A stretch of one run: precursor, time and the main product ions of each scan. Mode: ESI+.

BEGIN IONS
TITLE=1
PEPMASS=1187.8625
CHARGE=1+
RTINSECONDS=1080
662.6268 13
663.5307 11
664.4573 9
909.4104 11
1129.8989 33
1144.1672 10
1151.7856 9
1169.8948 49
1170.9425 9
1187.8658 100
END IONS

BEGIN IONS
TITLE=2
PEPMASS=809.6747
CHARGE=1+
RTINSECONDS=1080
124.9989 2
184.0730 100
185.0765 35
186.0773 22
187.0807 3
227.2015 2
283.2630 2
284.2640 1
712.4868 1
END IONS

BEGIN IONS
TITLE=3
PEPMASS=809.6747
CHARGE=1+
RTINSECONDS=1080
184.0282 16
185.0129 10
696.6566 40
707.5104 11
728.6813 12
749.5823 5
751.7517 5
773.7277 9
791.6317 100
792.7711 7
END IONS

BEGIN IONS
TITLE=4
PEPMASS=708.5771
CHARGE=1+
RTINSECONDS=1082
184.0683 17
185.0522 3
409.4163 2
454.4265 35
472.4476 100
473.3849 5
567.6046 7
689.7054 7
690.6957 15
691.5932 2
END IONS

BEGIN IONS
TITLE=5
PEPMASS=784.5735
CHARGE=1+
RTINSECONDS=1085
184.0097 100
185.0164 28
185.9934 10
503.4991 1
504.4374 1
521.3839 1
522.5039 1
594.6896 4
766.6944 11
END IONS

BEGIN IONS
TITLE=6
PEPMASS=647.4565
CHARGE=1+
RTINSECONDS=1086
339.2352 14
381.3721 2
383.3647 3
395.3166 7
401.2101 5
535.3268 14
563.4234 6
591.3588 100
619.4570 17
629.5405 9
END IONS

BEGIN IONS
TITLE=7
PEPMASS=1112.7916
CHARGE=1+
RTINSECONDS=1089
496.4958 1
592.4649 4
625.3981 5
643.4182 44
661.4146 100
722.6576 1
929.8014 1
947.7509 2
1094.7977 20
1095.8093 1
END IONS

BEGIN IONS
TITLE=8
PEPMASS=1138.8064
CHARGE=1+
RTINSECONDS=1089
592.5135 4
625.3895 6
643.4150 46
657.4479 3
661.4216 100
675.4412 8
679.3811 2
955.8586 2
973.8029 4
1120.8180 24
END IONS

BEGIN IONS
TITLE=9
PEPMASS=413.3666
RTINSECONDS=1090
121.1040 46
122.0653 38
147.1409 14
287.2151 11
290.2855 11
301.2220 11
315.3432 16
343.2888 12
357.2611 14
395.3579 100
END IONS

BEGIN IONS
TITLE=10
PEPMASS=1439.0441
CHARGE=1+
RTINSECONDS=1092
1263.0944 100
1264.1035 94
END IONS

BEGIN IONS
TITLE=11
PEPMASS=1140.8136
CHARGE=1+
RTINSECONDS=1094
626.4257 7
643.4315 27
644.4496 52
645.4269 35
661.4377 47
662.4224 100
663.4830 71
676.4855 6
975.8062 7
1122.8480 51
END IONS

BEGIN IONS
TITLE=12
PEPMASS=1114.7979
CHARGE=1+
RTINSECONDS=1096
626.4828 5
627.4103 6
643.4285 20
644.4526 45
645.4231 35
661.4463 50
662.4587 100
663.4375 68
1046.6750 4
1096.8612 59
END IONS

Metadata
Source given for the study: soil microbial community
Acquired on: LTQ Orbitrap Velos Pro
Time: 20 min after wet-up
Treatment: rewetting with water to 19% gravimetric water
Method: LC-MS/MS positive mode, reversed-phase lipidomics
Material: arid grassland soil
Title: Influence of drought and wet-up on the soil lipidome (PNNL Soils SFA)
